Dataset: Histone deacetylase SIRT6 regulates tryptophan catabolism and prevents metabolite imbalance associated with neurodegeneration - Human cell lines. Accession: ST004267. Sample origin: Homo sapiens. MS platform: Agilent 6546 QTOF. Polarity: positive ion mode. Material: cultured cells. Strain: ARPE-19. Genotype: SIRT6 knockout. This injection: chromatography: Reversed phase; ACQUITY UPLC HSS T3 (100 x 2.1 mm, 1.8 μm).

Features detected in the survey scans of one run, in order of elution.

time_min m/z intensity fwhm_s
6.73 703.789 2.8e4 5
6.73 852.108 2.5e4 5
6.73 704.217 2.3e4 5
6.73 820.919 2.2e4 5
6.73 185.078 1.9e4 5
6.73 704.361 1.7e4 5
6.76 400.728 7.7e4 5
6.76 353.116 6.9e4 5
6.76 620.197 3.3e4 5
6.76 991.711 3.2e4 6
6.76 991.110 3.1e4 6
6.76 225.109 2.6e4 14
6.78 286.176 4.0e4 9
6.80 822.242 1.3e5 5
6.80 822.099 1.2e5 5
6.80 822.385 1.2e5 5
6.80 958.781 1.1e5 5
6.80 821.955 8.4e4 5
6.80 822.528 8.2e4 5
6.80 733.084 6.2e4 6
6.80 733.227 6.2e4 6
6.80 855.096 6.2e4 6
6.80 921.406 5.8e4 6
6.80 733.370 5.3e4 6
6.80 319.136 5.3e4 6
6.80 962.776 5.0e4 6
6.80 822.671 4.6e4 5
6.80 732.942 4.6e4 5
6.80 855.430 4.5e4 6
6.80 958.613 4.2e4 5
6.80 733.513 3.2e4 5
6.80 825.523 3.1e4 5
6.80 821.813 3.0e4 11
6.80 594.434 2.8e4 5
6.80 962.609 2.5e4 5
6.80 316.186 2.2e4 9
6.82 912.587 1.3e5 8
6.82 831.418 1.2e5 5
6.82 997.499 1.1e5 8
6.82 792.075 1.0e5 8
6.82 901.945 1.0e5 5
6.82 912.920 9.9e4 8
6.82 552.506 9.3e4 6
6.82 552.395 8.7e4 5
6.82 912.420 8.4e4 8
6.82 552.283 7.2e4 5
6.82 295.093 5.7e4 5
6.82 713.215 5.6e4 5
6.82 782.361 5.4e4 9
6.82 700.080 5.3e4 6
6.82 700.224 5.3e4 6
6.82 713.073 5.2e4 5
6.82 713.359 4.9e4 6
6.82 834.413 4.9e4 6
6.82 782.505 4.9e4 6
6.82 782.647 4.6e4 5
6.82 950.289 4.5e4 5
6.82 950.490 4.5e4 6
6.82 921.740 4.4e4 5
6.82 790.207 4.4e4 6
6.82 836.907 4.3e4 5
6.82 102.091 4.2e4 5
6.82 913.256 4.0e4 5
6.82 712.931 3.9e4 5
6.82 854.929 3.9e4 6
6.82 921.239 3.8e4 5
6.82 789.777 3.8e4 5
6.82 912.252 3.8e4 5
6.82 717.636 3.8e4 5
6.82 816.592 3.8e4 6
6.82 713.501 3.6e4 8
6.82 717.780 3.6e4 5
6.82 700.366 3.6e4 5
6.82 782.218 3.6e4 6
6.82 782.791 3.6e4 5
6.82 834.749 3.6e4 13
6.82 717.923 3.6e4 5
6.82 950.088 3.5e4 5
6.82 994.373 3.4e4 5
6.82 715.498 3.3e4 5
6.82 791.741 3.2e4 5
6.82 715.354 3.0e4 6
6.82 950.690 2.9e4 9
6.82 839.078 2.9e4 5
6.82 834.246 2.9e4 6
6.82 717.493 2.9e4 5
6.82 718.067 2.6e4 5
6.82 836.740 2.4e4 5
6.82 552.172 2.4e4 5
6.82 715.642 2.3e4 5
6.82 838.912 2.3e4 5
6.82 715.212 2.2e4 5
6.82 718.211 1.7e4 5
6.84 953.292 1.2e5 6
6.84 953.091 1.2e5 6
6.84 680.781 8.6e4 6
6.84 596.061 7.3e4 6
6.84 596.186 6.1e4 6
6.84 595.935 5.9e4 5
6.84 681.641 5.4e4 6
6.84 344.181 4.8e4 6
6.84 596.312 4.8e4 5
6.84 816.759 3.6e4 5
6.84 699.937 3.4e4 5
6.84 922.075 2.1e4 5
6.86 592.682 1.3e5 6
6.86 952.890 1.2e5 6
6.86 646.626 1.1e5 6
6.86 223.141 1.1e5 5
6.86 681.498 1.0e5 6
6.86 201.159 1.0e5 5
6.86 754.229 9.9e4 6
6.86 794.076 9.9e4 6
6.86 593.434 9.4e4 6
6.86 646.769 8.0e4 6
6.86 646.482 7.9e4 6
6.86 953.493 7.8e4 6
6.86 952.687 7.6e4 6
6.86 754.062 7.2e4 6
6.86 754.564 6.2e4 5
6.86 646.912 6.0e4 5
6.86 952.484 5.4e4 5
6.86 527.163 5.2e4 5
6.86 527.275 4.5e4 5
6.86 841.416 4.4e4 9
6.86 542.244 4.4e4 5
6.86 859.891 3.9e4 6
6.86 860.178 3.6e4 5
6.86 860.035 3.4e4 6
6.86 859.749 3.0e4 6
6.86 905.273 3.0e4 5
6.86 860.321 2.9e4 5
6.86 841.248 2.8e4 5
6.86 859.604 2.4e4 8
6.86 594.560 2.4e4 9
6.88 792.577 7.1e4 10
6.88 679.496 6.8e4 10
6.88 679.639 6.8e4 8
6.88 792.744 6.3e4 9
6.88 863.173 4.9e4 10
6.88 792.912 4.7e4 6
6.88 863.029 3.0e4 10
6.88 594.685 3.0e4 8
6.88 950.891 2.7e4 9
6.88 951.092 2.6e4 6
6.90 863.316 7.8e4 10
6.90 850.770 5.0e4 5
6.90 729.232 4.8e4 5
6.90 729.376 4.5e4 5
6.90 620.695 4.4e4 5
6.90 850.603 4.1e4 5
6.90 729.088 3.5e4 5
6.90 711.646 3.2e4 6
6.90 786.498 3.1e4 5
6.90 713.643 3.1e4 13
6.90 958.449 3.1e4 5
6.90 755.528 2.9e4 8
6.90 907.328 2.9e4 9
6.90 840.090 2.8e4 10
6.90 840.254 2.6e4 8
6.90 907.185 2.4e4 6
6.92 593.705 1.3e5 5
6.92 827.256 1.2e5 5
6.92 594.306 1.1e5 6
6.92 549.733 1.1e5 6
6.92 992.106 1.0e5 6
6.92 742.129 1.0e5 5
6.92 742.380 1.0e5 5
6.92 269.095 9.7e4 5
6.92 709.365 9.1e4 6
6.92 709.221 8.8e4 5
6.92 996.903 8.6e4 6
6.92 997.104 7.9e4 6
6.92 495.089 7.7e4 5
6.92 263.141 7.6e4 4
6.92 827.090 7.6e4 6
6.92 709.508 7.5e4 6
6.92 996.703 7.2e4 6
6.92 549.176 7.1e4 6
6.92 907.923 6.9e4 6
6.92 997.304 6.7e4 6
6.92 709.078 6.6e4 5
6.92 549.845 6.6e4 5
6.92 741.879 6.6e4 5
6.92 989.171 6.4e4 5
6.92 594.506 5.7e4 5
6.92 778.653 5.2e4 6
6.92 755.654 5.2e4 10
6.92 786.068 5.1e4 6
6.92 916.910 4.9e4 8
6.92 907.758 4.8e4 8
6.92 494.922 4.8e4 5
6.92 778.510 4.8e4 6
6.92 786.212 4.8e4 6
6.92 624.325 4.7e4 5
6.92 713.929 4.7e4 10
6.92 832.750 4.7e4 13
6.92 831.088 4.1e4 9
6.92 916.746 4.0e4 9
6.92 786.355 4.0e4 6
6.92 778.366 3.8e4 5
6.92 829.919 3.8e4 6
6.92 917.246 3.8e4 6
6.92 778.797 3.7e4 5
6.92 785.925 3.6e4 5
6.92 996.502 3.6e4 6
6.92 826.923 3.5e4 5
6.92 713.785 3.4e4 9
6.92 999.099 3.3e4 13
6.92 624.182 3.2e4 5
6.92 711.503 3.0e4 5
6.92 714.073 2.9e4 8
6.92 714.216 2.9e4 6
6.92 995.701 2.9e4 5
6.92 831.255 2.9e4 9
6.92 829.751 2.9e4 10
6.92 833.084 2.9e4 9
6.92 907.615 2.9e4 9
6.92 995.901 2.8e4 5
6.92 907.472 2.7e4 9
6.92 778.940 2.7e4 5
6.92 999.296 2.5e4 5
6.92 711.361 2.3e4 10
6.92 833.252 2.1e4 8
6.92 833.417 1.9e4 5
6.94 863.460 1.3e5 9
6.94 755.780 1.0e5 9
6.94 200.035 6.9e4 6
6.94 728.211 5.9e4 6
6.94 672.139 5.8e4 6
6.94 672.028 5.2e4 6
6.94 728.044 5.2e4 5
6.94 832.916 4.2e4 10
6.94 624.469 3.3e4 5
6.94 873.653 3.2e4 5
6.94 671.917 2.7e4 6
6.94 909.043 2.7e4 11
6.94 908.900 2.6e4 11
6.96 755.905 1.3e5 9
6.96 756.657 7.4e4 8
6.96 909.617 6.0e4 10
6.96 672.250 5.9e4 8
6.96 909.473 5.5e4 10
6.96 836.921 5.0e4 6
6.96 909.760 4.9e4 10
6.96 909.330 4.7e4 11
6.96 837.088 4.6e4 6
6.96 717.648 4.2e4 6
6.96 909.903 4.0e4 9
6.96 909.187 3.9e4 11
6.96 717.505 3.8e4 5
6.96 868.319 3.6e4 13
6.96 910.045 3.3e4 9
6.96 837.255 3.1e4 6
6.96 364.702 3.0e4 5
6.96 883.597 2.9e4 6
6.96 717.362 2.8e4 5
6.96 883.764 2.4e4 10
6.96 883.932 2.2e4 6
6.96 757.371 1.9e4 5
6.96 714.361 1.6e4 6
6.99 265.176 1.1e5 5
6.99 180.102 1.1e5 4
6.99 757.657 9.4e4 8
6.99 529.344 9.0e4 5
6.99 757.908 8.5e4 6
6.99 757.529 6.0e4 8
6.99 267.167 5.8e4 5
6.99 868.601 4.8e4 14
6.99 872.320 4.4e4 9
6.99 872.462 4.0e4 11
6.99 872.176 3.7e4 9
6.99 758.407 3.3e4 8
6.99 871.891 3.3e4 10
6.99 912.610 2.5e4 13
6.99 835.594 2.3e4 8
6.99 716.079 2.2e4 6
6.99 716.368 1.9e4 8
6.99 912.468 1.9e4 6
6.99 716.224 1.9e4 6
6.99 715.934 1.6e4 8
7.01 948.462 1.2e5 5
7.01 948.211 1.1e5 6
7.01 759.371 8.7e4 6
7.01 758.570 8.2e4 6
7.01 158.154 8.1e4 5
7.01 868.745 6.3e4 10
7.01 947.961 5.5e4 5
7.01 872.034 4.2e4 10
7.01 871.748 2.9e4 13
7.01 288.191 2.5e4 5
7.03 344.227 1.4e5 5
7.03 913.186 1.4e5 10
7.03 913.042 1.0e5 10
7.03 868.887 1.0e5 10
7.03 912.899 7.3e4 10
7.03 872.606 4.1e4 14
7.03 876.465 3.7e4 11
7.03 876.036 3.6e4 11
7.03 876.322 3.3e4 11
7.03 876.608 3.2e4 11
7.03 875.893 3.1e4 13
7.03 799.038 2.8e4 9
7.03 985.699 2.3e4 5
7.03 876.750 2.3e4 13
7.03 844.885 2.3e4 5
7.03 845.028 2.0e4 5
7.03 845.316 1.9e4 5
7.03 986.198 1.9e4 6
7.03 798.912 1.7e4 6
7.05 914.045 1.2e5 9
7.05 295.128 9.8e4 5
7.05 293.149 8.9e4 5
7.05 175.034 7.4e4 9
7.05 799.541 6.0e4 9
7.05 799.415 5.9e4 10
7.05 799.290 5.4e4 9
7.05 799.163 3.8e4 10
7.05 760.653 3.8e4 10
7.05 876.180 3.5e4 13
7.05 800.040 2.8e4 8
7.05 875.749 2.5e4 14
7.05 690.975 2.2e4 8
7.05 985.866 2.2e4 5
7.05 845.174 2.2e4 6
7.05 760.528 2.0e4 8
7.05 845.455 1.8e4 5
7.05 760.403 1.6e4 8
7.05 267.042 1.6e4 5
7.07 760.905 1.2e5 8
7.07 760.780 6.7e4 9
7.07 934.032 4.2e4 5
7.07 935.365 2.7e4 5
7.07 949.876 2.5e4 6
7.07 949.728 2.4e4 8
7.07 877.457 2.3e4 6
7.07 153.052 2.0e4 8
7.07 261.087 1.9e4 194
7.09 538.780 1.0e5 5
7.09 538.529 1.0e5 5
7.09 431.226 8.5e4 5
7.09 935.193 8.0e4 5
7.09 479.093 7.6e4 6
7.09 431.025 7.0e4 5
7.09 934.906 6.3e4 4
7.09 935.479 6.2e4 5
7.09 431.426 6.2e4 5
7.09 366.163 5.5e4 6
7.09 254.102 5.0e4 5
7.09 872.749 4.5e4 14
7.09 717.703 4.4e4 5
7.09 344.181 3.4e4 6
7.09 875.462 2.8e4 13
7.09 753.805 2.6e4 8
7.09 875.605 2.5e4 15
7.09 431.626 2.5e4 5
7.09 877.318 2.2e4 13
7.09 478.235 2.2e4 5
7.09 950.021 2.1e4 8
7.09 949.580 2.1e4 6
7.09 676.918 2.0e4 6
7.09 950.305 2.0e4 8
7.09 950.163 2.0e4 8
7.09 949.430 1.9e4 6
7.09 949.287 1.8e4 9
7.09 676.808 1.8e4 5
7.09 878.936 1.7e4 6
7.09 676.696 1.6e4 5
7.09 754.092 1.6e4 6
7.11 917.194 5.5e4 10
7.11 875.319 3.8e4 11
7.11 192.174 3.0e4 5
7.11 917.905 2.9e4 13
7.11 879.444 2.6e4 6
7.11 753.661 2.5e4 8
7.11 182.153 2.3e4 6
7.11 753.947 2.3e4 8
7.11 472.276 1.8e4 6
7.11 802.671 1.8e4 5
7.11 830.428 1.8e4 10
7.11 916.619 1.7e4 11
7.11 764.033 1.7e4 8
7.13 873.039 1.1e5 10
7.13 874.893 8.2e4 13
7.13 872.894 7.1e4 13
7.13 875.036 5.8e4 13
7.13 292.129 5.8e4 5
7.13 917.337 5.5e4 9
7.13 917.051 5.3e4 9
7.13 917.623 5.2e4 9
7.13 917.480 5.1e4 10
7.13 875.177 4.4e4 13
7.13 917.763 3.4e4 13
7.13 712.226 1.7e4 8
7.13 712.081 1.7e4 8
7.13 185.078 1.7e4 6
7.13 802.798 1.6e4 8
7.15 263.141 9.0e4 6
7.15 295.164 5.5e4 4
7.15 363.162 4.6e4 6
